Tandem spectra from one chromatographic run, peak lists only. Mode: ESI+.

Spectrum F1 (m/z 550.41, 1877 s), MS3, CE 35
226.1678 80
340.1133 147
365.2600 101
366.4129 70
378.2793 152
382.3475 647
394.0222 438
436.2856 135
437.3348 723
461.3878 128
462.3300 102
479.3151 174
480.8519 222
490.1614 59
505.5482 180
506.6369 153
508.5544 370
515.4670 87
522.3828 999
523.4024 274
532.2297 31
533.3904 655

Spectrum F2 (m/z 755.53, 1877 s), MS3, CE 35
310.2897 294
320.9115 22
341.7345 22
349.3447 31
407.3281 753
446.4247 270
464.4127 34
543.5073 127
561.3982 999
640.5631 212
658.3472 970
659.1133 58
737.1164 23

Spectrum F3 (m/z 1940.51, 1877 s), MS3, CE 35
776.5123 27
1661.0605 21
1784.4634 22
1834.1768 999
1863.5254 54
1874.2803 150
1907.4617 23
1921.3538 45
1927.1086 45
1928.7244 25
1930.5815 23
1931.6462 43
1937.8931 26

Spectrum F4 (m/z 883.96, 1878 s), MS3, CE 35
353.0496 131
725.2024 236
727.7292 64
744.1914 120
757.3359 522
776.8393 248
787.1993 90
799.8594 177
801.6241 119
803.3328 81
808.5612 192
813.1284 400
819.2015 999
821.4230 278
823.3235 146
832.3383 457
837.8593 92
845.5101 726
846.9355 266
849.2364 128
851.5349 413
864.0873 180

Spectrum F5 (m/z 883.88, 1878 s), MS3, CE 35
302.1616 50
321.4011 135
356.0713 137
442.9269 158
478.6570 87
607.9699 143
671.2299 190
692.8639 835
712.4900 233
751.6304 118
754.5836 999
787.5477 309
800.3283 439
832.6856 575
845.7653 793
847.1798 53
849.1622 155
851.2984 362

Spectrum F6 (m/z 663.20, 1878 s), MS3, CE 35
274.2154 51
349.5823 40
446.4805 74
512.2955 479
538.2720 401
544.2497 324
609.2917 999
645.3441 652

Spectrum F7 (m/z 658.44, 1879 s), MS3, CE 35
253.2901 231
310.2992 747
446.4471 165
451.0953 126
464.2756 999
561.4476 406
592.9874 819

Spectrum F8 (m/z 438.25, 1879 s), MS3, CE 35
176.2713 53
212.1243 173
225.9338 65
236.1979 92
237.1981 56
253.9523 215
283.2839 134
290.4333 128
292.2120 111
299.4695 84
301.3134 212
309.4968 140
351.4574 203
390.5304 82
393.6406 92
394.6315 100
396.3601 999
402.2627 78
408.2411 63
410.4292 598
420.6056 140
422.0566 87

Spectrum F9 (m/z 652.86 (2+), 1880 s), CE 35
310.1851 65
407.3284 125
546.8083 175
550.3700 782
551.3660 77
569.1060 465
595.5862 220
617.6236 150
724.3881 50
738.3886 119
752.6779 47
755.4294 999
756.5721 164
762.6246 111
863.6653 61
898.6205 201
899.5732 127
995.5580 150
996.7031 155
1039.7389 56
1136.6521 328
1137.6815 126

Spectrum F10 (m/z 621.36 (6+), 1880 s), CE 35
456.8517 108
464.3110 64
474.4334 215
498.7303 184
516.4556 230
520.2941 207
554.2286 73
576.3889 999
610.3353 448
632.2697 229
666.2485 137
688.3441 92
695.6505 65
725.0015 123
746.6248 79
779.4073 67
830.7824 571
914.8769 600
915.6113 83
1924.4340 130
1993.2740 95
1995.8207 83

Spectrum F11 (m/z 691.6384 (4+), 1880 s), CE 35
511.8314 177
544.2298 292
576.6202 365
600.4025 278
608.9780 482
624.6956 186
663.3312 338
684.0313 670
715.4291 391
735.6672 250
767.3420 161
800.0319 156
815.7444 242
832.5355 468
864.8137 257
883.9763 999
1025.4666 369
1026.2224 171
1867.5447 198
1933.7004 472
1990.6672 273
1997.9583 163

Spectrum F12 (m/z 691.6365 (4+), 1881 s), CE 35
511.9132 55
544.2568 58
576.5844 154
600.2493 66
609.4047 91
645.9799 60
663.2502 127
683.9783 111
715.5151 87
735.5094 103
767.6219 98
800.2120 94
832.5513 72
864.3447 110
865.1375 50
883.8843 289
1025.4590 167
1897.8280 53
1969.6088 66
1993.2218 999
1994.9344 48
1998.8312 102

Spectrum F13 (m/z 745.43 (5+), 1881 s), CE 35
520.2704 491
576.2830 965
632.2945 824
666.2591 512
688.3030 194
695.6526 236
722.2609 445
778.5133 182
779.5357 355
780.1415 201
863.6804 489
914.5436 485
915.3664 458
998.8503 856
999.6987 180
1082.8824 422
1896.7023 265
1907.7131 249
1955.0917 195
1988.7502 999
1990.6964 226
1999.1115 326

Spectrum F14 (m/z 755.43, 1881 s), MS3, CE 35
213.2507 74
232.3739 36
303.3928 26
310.2830 179
349.2639 176
407.3418 615
446.2984 81
464.3070 79
543.3563 89
561.4803 657
640.3871 105
658.5014 999
737.4327 141

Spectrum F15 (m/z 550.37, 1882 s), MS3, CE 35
248.1749 120
253.3568 62
323.1401 43
340.1031 126
350.1584 81
378.2057 112
382.2244 440
394.1641 168
421.4988 58
436.8643 363
437.4770 663
463.3260 42
479.3278 250
490.3181 45
505.4693 234
506.5025 70
508.3319 169
509.5081 104
522.4970 898
523.2797 181
532.2946 350
533.3719 999

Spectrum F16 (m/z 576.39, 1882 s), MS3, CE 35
365.0233 37
375.9399 210
380.1578 31
382.0204 80
453.4409 25
473.2498 242
490.0187 92
496.5497 157
520.3068 999
528.6490 47
538.2044 212
552.7437 417
561.7991 84
567.3729 179

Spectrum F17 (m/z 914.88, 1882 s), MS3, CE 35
244.2844 82
505.2775 368
578.5005 90
637.9006 118
691.9426 118
721.9314 481
729.8090 195
739.2048 81
746.7455 259
747.9721 254
748.7038 235
770.2651 98
778.1049 253
805.3488 432
806.2335 322
822.5998 79
830.7330 897
854.2146 164
862.2154 999
863.2857 143
871.8636 96
896.8419 186

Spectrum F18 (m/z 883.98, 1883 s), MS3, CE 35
405.2639 323
420.3362 82
538.3865 536
586.8553 71
622.3208 537
697.6271 102
808.4205 220
819.6155 495
824.7870 685
845.0215 912
851.4542 625
852.1833 999

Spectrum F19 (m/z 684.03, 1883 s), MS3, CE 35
278.5086 551
427.9728 69
535.2933 90
557.1370 246
603.1711 821
619.6967 999
645.3882 799
651.7677 74
672.1407 93

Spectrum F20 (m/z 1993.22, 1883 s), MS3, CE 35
1350.1230 46
1826.5278 486
1828.0642 59
1831.7542 258
1859.3430 75
1861.4463 52
1878.6870 42
1884.8987 474
1896.6462 363
1899.4067 254
1909.5991 52
1910.8179 73
1913.7053 69
1931.5359 66
1944.9172 161
1947.8591 91
1951.9675 54
1954.5107 164
1961.5647 53
1967.5962 999
1981.2610 801
1986.6558 43

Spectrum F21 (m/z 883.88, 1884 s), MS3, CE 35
546.9963 68
583.7523 136
641.4791 190
685.4194 114
716.1590 999
768.4130 366
845.4249 127

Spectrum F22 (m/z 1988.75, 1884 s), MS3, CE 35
1778.1233 81
1824.0847 145
1852.7559 32
1872.6587 102
1878.6497 105
1898.0610 154
1907.5535 35
1924.8235 598
1935.9832 674
1938.9248 73
1943.0344 204
1946.2732 51
1954.2878 67
1956.7292 92
1958.3875 999
1959.2805 217
1965.1155 241
1967.9263 67
1969.5691 32
1972.3723 143
1974.2307 92
1988.7354 63

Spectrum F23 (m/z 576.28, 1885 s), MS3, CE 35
238.4101 31
240.9652 45
321.0560 37
375.8286 104
405.6818 20
425.4632 280
449.4518 58
453.4663 22
473.0913 109
505.1761 139
520.1493 999
521.1239 173
528.9173 238
530.2343 27
545.1478 27
552.5159 214
568.5173 49

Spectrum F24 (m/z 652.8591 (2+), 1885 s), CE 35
310.1970 65
407.3514 172
547.1274 288
550.3749 968
551.4040 213
569.0834 421
595.6314 231
617.3706 124
618.0226 111
685.5540 43
723.8369 60
738.4263 50
755.4390 999
756.5421 444
898.6086 226
899.6426 57
912.6421 45
995.5523 182
996.5534 94
1039.6329 60
1136.7134 319
1137.7971 198

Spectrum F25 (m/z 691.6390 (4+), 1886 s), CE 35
544.3161 64
576.6008 44
609.3486 99
678.4890 37
767.8951 48
833.2432 35
884.0757 189
1025.4514 43
1881.5216 84
1893.7620 93
1894.9674 40
1896.3268 104
1925.8336 49
1932.6433 999
1954.4650 138
1967.2703 85
1971.2120 171
1974.3649 176
1981.5398 59
1982.4270 66
1986.1667 40
1990.3953 132

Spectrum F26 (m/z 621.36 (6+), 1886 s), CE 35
456.4379 84
474.4280 112
516.4684 104
520.2059 90
576.2313 494
576.9171 102
610.4443 278
632.4345 169
666.1958 122
830.7714 334
914.8154 418
1906.1324 999
1912.5134 74
1924.6638 196
1926.7527 87
1941.8768 103
1945.2887 102
1966.2732 143
1982.6776 118
1992.5709 100
1995.2083 73
1996.3420 279

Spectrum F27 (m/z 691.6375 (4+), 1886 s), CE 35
479.5693 174
511.8354 177
544.4394 411
576.5726 584
600.2966 165
609.1923 639
663.1713 239
675.0977 172
684.0311 479
715.4523 211
735.4411 440
767.6190 368
800.3355 252
815.7673 183
832.4215 252
864.3477 244
883.8878 999
884.6536 297
1025.4041 467
1948.3479 590
1976.2874 325
1989.1000 363

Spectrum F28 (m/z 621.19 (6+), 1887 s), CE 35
456.7515 98
554.3206 112
610.2657 218
688.2988 123
914.6882 195
1782.6176 999
1789.7257 260
1818.0126 432
1873.8783 480
1902.4430 131
1905.1024 147
1924.3020 501
1928.4924 296
1946.7892 103
1957.2667 183
1972.9979 230
1978.8724 491
1981.0325 91
1983.9222 140
1988.6173 523
1989.4589 892
1999.0692 155

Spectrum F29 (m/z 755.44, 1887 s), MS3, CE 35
310.3118 99
321.2246 26
407.3295 392
446.6136 49
464.3083 77
543.3190 22
561.3052 542
640.8014 96
657.7141 35
658.5565 999
737.5817 65

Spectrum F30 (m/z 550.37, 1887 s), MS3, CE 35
295.1157 87
340.2992 63
356.1659 56
366.4816 44
382.4352 412
394.1973 343
411.4254 102
425.4114 47
436.2907 311
437.4171 999
462.5081 39
463.4072 206
479.0599 58
479.6849 58
505.3107 202
507.7006 114
508.5851 73
522.3436 666
523.6093 42
532.3643 557
533.2028 442
534.7673 135

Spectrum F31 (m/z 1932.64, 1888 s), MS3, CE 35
1249.4614 46
1639.7239 191
1780.5405 47
1799.7695 689
1821.5159 39
1842.3940 49
1846.8069 121
1848.2166 58
1857.1309 101
1869.2703 127
1879.6855 69
1887.7468 201
1894.1697 202
1897.7986 226
1900.2717 338
1905.3606 999
1906.5073 89
1907.7986 64
1916.6257 50
1921.1272 698
1925.5349 658
1928.1123 250

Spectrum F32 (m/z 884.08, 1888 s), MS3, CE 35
446.5636 91
517.5180 99
541.2249 130
574.5286 129
611.7961 196
645.5529 304
683.6252 138
686.9258 208
692.5966 414
725.4329 115
767.8909 134
787.1350 267
791.6520 138
803.5350 104
813.5901 761
819.3646 631
832.4267 156
836.2211 216
845.7001 999
851.3824 331
855.2381 131
871.9999 292

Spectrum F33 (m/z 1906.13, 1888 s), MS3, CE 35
1152.2533 29
1640.1844 41
1748.6259 37
1764.7960 60
1776.0333 41
1777.1989 81
1778.4379 79
1806.0726 40
1844.3458 186
1855.0421 235
1865.6456 107
1884.3148 23
1887.1259 21
1887.8070 71
1891.5979 999
1897.3905 34
1902.8275 36

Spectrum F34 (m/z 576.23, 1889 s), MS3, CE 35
167.2786 50
260.9051 21
285.0443 91
312.1843 43
338.5919 63
382.2659 72
405.6177 22
408.4846 22
449.0826 130
472.8322 128
489.0900 93
493.8500 148
496.8610 330
512.2546 23
520.2971 999
528.7493 31
538.2591 103
552.5355 45
561.3931 70
564.9534 99
566.9096 96

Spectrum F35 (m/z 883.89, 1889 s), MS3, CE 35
385.2731 82
432.3644 195
517.3069 134
562.3807 201
572.4310 170
582.4135 297
684.8427 75
693.5363 625
695.6555 198
722.2938 499
754.4826 325
767.8118 243
786.6172 999
813.5930 311
823.5069 307
832.8078 432
841.1484 89
845.9490 970
847.6751 481
852.5495 57
857.6345 49
859.3270 486

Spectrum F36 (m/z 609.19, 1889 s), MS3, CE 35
209.1527 31
225.8990 52
356.3583 83
405.1996 328
493.8822 154
495.7697 274
506.1874 242
517.5705 383
518.5596 194
527.8360 137
528.5645 330
538.0072 238
538.7615 56
541.0823 120
541.8140 24
544.4861 245
570.5682 999
571.5672 152
576.6480 650
577.4157 218

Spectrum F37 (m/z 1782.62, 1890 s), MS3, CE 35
531.4897 448
585.4717 281
991.9807 566
1105.5159 362
1132.5551 459
1676.6219 999
1679.8442 201
1744.6570 442
1773.9559 101
1779.1068 462

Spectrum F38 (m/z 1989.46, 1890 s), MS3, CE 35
1772.5762 56
1776.6482 356
1859.1914 129
1887.3633 113
1888.4780 48
1896.7605 280
1900.8538 153
1907.3171 702
1912.9260 125
1920.3455 113
1923.3030 54
1926.7727 432
1928.1438 262
1941.0891 70
1955.9363 999
1959.5110 445
1969.0361 372
1973.9072 937
1974.9314 51
1978.1404 54
1982.3994 56
1986.8320 87

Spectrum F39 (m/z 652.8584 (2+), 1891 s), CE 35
310.2990 64
407.3978 141
546.9741 182
550.4075 880
551.3664 178
552.3652 37
568.8954 219
569.7430 140
595.5717 239
596.5609 33
617.5557 182
642.2615 47
644.3859 79
755.5057 999
756.4659 354
757.4424 91
898.6625 190
995.6055 134
996.6490 43
1136.6833 230
1137.5671 110
1138.7329 93

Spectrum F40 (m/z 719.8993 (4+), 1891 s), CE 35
559.9252 163
592.2495 166
624.7082 280
628.3946 109
657.2219 247
689.3055 242
691.5278 281
772.9136 403
773.5814 89
805.4763 222
837.6613 196
921.5662 999
936.7590 77
1858.1765 79
1859.3420 450
1967.0201 247
1980.0828 293
1987.0491 103
1992.3146 140
1994.5471 90
1997.9124 93
1998.5863 167

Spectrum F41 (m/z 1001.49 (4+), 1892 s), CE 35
791.3032 37
837.2703 354
857.0776 40
888.0375 460
928.5583 701
1054.6521 87
1115.8611 999
1116.5295 292
1134.7153 40
1184.0168 130
1873.7206 63
1874.3219 46
1880.2933 58
1912.1710 58
1928.6920 67
1938.0629 199
1942.6073 67
1949.0270 941
1963.0452 38
1965.5135 286
1975.3567 156
1997.9133 296

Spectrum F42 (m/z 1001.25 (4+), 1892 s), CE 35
791.2164 171
837.2073 158
887.8727 241
928.4419 650
950.1602 50
1115.7955 999
1183.6263 100
1237.5470 143
1807.7079 44
1832.2543 65
1862.9119 45
1898.3582 50
1909.0017 45
1932.8601 119
1933.6693 77
1935.8367 115
1954.1013 35
1956.4016 35
1957.5065 183
1965.9628 173
1972.2565 37
1984.1691 46

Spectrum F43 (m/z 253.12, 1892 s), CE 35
120.0282 33
165.9818 999
207.1692 582
235.0461 950

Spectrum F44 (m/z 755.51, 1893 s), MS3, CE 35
205.3225 46
284.3655 29
310.2532 39
407.3975 714
408.2363 46
418.4536 22
446.3541 145
464.2228 42
465.4794 40
561.3725 555
571.3598 40
612.5511 56
640.6328 39
658.4979 999
659.3593 107
737.4085 145

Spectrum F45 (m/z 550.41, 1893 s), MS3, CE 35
285.3335 81
323.4124 69
325.4873 130
340.2861 58
341.2665 60
382.2859 182
394.0945 173
395.2219 69
411.2545 75
437.3536 999
461.3741 72
462.6328 70
463.2870 212
479.2236 260
490.6015 62
504.5059 130
505.4185 66
506.4380 74
522.5140 533
532.8487 627
533.5383 98
534.4014 63

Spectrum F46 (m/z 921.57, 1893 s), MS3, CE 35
439.7234 38
469.2115 182
512.4601 208
701.7228 265
832.0016 259
834.7256 185
837.6212 71
857.0490 374
889.2004 999
889.9274 464

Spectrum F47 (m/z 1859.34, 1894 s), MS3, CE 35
908.7694 61
1680.4174 138
1713.5427 81
1730.9213 77
1750.1410 999
1762.2638 29
1768.6742 82
1770.1646 39
1793.2404 41
1798.4142 44
1800.8009 51
1802.7118 97
1809.8838 368
1832.6199 182
1835.1919 72
1837.1659 194
1839.1296 117
1841.1593 34
1847.4198 312
1849.0676 244
1852.7534 500
1855.7552 29

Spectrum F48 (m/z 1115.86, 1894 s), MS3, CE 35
296.7471 83
516.2826 377
575.4084 80
585.0964 213
691.2495 76
724.5486 44
750.2138 29
887.0229 241
984.4169 46
989.7866 134
1022.5856 254
1049.0288 296
1054.6864 999
1083.9310 82
1090.9099 248
1100.3477 240
1105.7917 223

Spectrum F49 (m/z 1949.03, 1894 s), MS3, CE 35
1744.1968 240
1748.2979 22
1755.6975 357
1773.6655 21
1813.0574 24
1845.0066 999
1853.1484 27
1856.4900 42
1858.0142 79
1859.7812 87
1870.8694 744
1874.6345 58
1914.3918 40
1924.1375 31
1924.8547 23
1925.8267 225
1929.7170 67
1937.0146 23
1940.8816 33
1941.6460 66
1945.0535 212

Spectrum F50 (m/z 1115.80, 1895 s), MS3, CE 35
514.8589 261
557.2241 124
558.6487 92
712.4033 86
830.9418 424
843.3700 230
862.9561 410
978.4711 375
983.8491 237
989.7084 142
990.3374 363
1013.1628 539
1041.9036 70
1048.9875 638
1051.3638 684
1054.2971 999
1055.1265 130
1058.7791 91
1083.4296 221
1084.0654 97
1086.4695 443
1100.4232 417

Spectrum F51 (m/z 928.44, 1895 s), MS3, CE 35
323.4172 23
366.1048 67
525.5752 25
791.1674 232
791.8317 50
837.0480 999
840.4503 133
888.2485 42

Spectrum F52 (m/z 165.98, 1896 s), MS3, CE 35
119.9739 999
148.0477 32
148.8902 65

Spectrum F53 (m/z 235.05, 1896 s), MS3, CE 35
119.9986 53
188.9446 69
190.1004 29
206.1162 356
207.0473 999

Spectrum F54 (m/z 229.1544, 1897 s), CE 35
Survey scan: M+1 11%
69.9506 995
85.8815 37
115.9148 999
132.0025 48
183.0260 741
187.1355 28
200.9470 36
211.0780 261
219.7512 25

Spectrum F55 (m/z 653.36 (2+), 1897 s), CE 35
310.2271 56
407.4185 122
547.1826 195
550.4078 797
551.3809 286
568.8755 134
569.6327 144
595.6954 194
616.7022 46
617.4276 148
618.0408 93
726.6280 48
755.4420 999
756.4703 421
898.5950 280
899.6716 93
995.6990 111
996.6988 82
1092.6746 47
1136.7122 231
1137.6687 147
1138.8088 70

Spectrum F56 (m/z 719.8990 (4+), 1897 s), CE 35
559.8170 94
580.1722 68
592.2047 168
604.4334 94
624.5634 310
628.3934 85
652.7469 71
656.9589 289
689.5154 182
691.3737 331
773.2119 512
805.6003 421
837.7364 198
838.4163 96
870.0659 213
888.2468 69
921.5588 999
936.4490 123
1875.5831 120
1938.3759 100
1954.7567 144
1972.5823 234

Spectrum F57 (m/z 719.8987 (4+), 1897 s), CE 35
592.2101 224
624.5806 374
628.5934 193
657.0761 341
689.4341 223
691.5772 245
773.1705 539
805.5121 314
837.6799 143
838.3708 96
870.0952 194
870.7357 106
887.9268 152
921.6790 999
936.4008 157
1856.2664 169
1875.0082 82
1916.9105 82
1934.8197 192
1950.8713 161
1979.3820 102
1988.5021 140

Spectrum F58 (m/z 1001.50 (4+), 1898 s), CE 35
791.2035 84
836.6393 33
837.2439 492
877.7728 50
887.9313 470
928.4858 476
930.4008 38
989.2856 35
1054.5747 49
1115.9622 999
1183.5031 158
1237.7247 65
1944.2000 84
1949.9015 47
1969.4802 64
1975.0919 34
1976.4535 343
1985.4623 98
1990.3141 38
1996.2336 452
1998.2902 79
1999.9417 940

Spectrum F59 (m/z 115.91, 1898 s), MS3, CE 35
69.8559 999

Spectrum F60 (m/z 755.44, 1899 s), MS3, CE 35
213.0547 34
310.2311 250
349.4537 58
376.9572 25
407.4053 413
446.3873 199
464.2981 56
561.3976 472
640.4160 33
658.3834 999
709.3094 25
737.9317 98
738.8773 85

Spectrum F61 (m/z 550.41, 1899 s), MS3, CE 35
211.2354 162
340.3164 205
366.3224 101
378.4561 177
382.4861 375
393.7596 329
394.4590 294
411.3727 185
437.3532 868
463.2797 181
464.2156 256
479.4636 732
490.6896 310
505.4553 360
506.3337 171
508.5173 522
516.2971 257
522.5820 999
523.6564 243
532.4681 667
533.4417 879
534.4167 174

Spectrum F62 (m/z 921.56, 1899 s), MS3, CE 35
453.1897 115
611.7289 95
675.9653 120
706.0297 72
715.8652 87
727.2114 96
740.4860 107
773.1265 351
783.9026 131
802.6855 76
805.6828 157
824.5184 370
825.2884 80
835.3120 358
837.7672 244
842.2167 67
856.8826 999
870.4348 111
889.0505 237
893.3336 105
897.8733 81
902.7061 93

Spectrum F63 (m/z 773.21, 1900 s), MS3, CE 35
356.6694 148
502.4048 169
543.6127 364
624.5004 445
643.6650 424
656.8886 999
676.0799 974
686.5659 605
688.9589 609
689.6723 557
692.4901 125
693.4265 186
708.4800 842
716.3475 360
721.7434 669
724.9134 262
740.8210 266
744.6360 179
746.7616 142
754.1444 644
757.6910 370
761.2546 189

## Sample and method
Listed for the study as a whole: food metagenome, blank sample
Acquired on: LTQ-FT (Thermo Fisher Scientific)
Sample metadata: organism: food metagenome; food: Pork sausage Vienna
Data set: Untargeted metabolome analysis of foods using LC-MS (1)
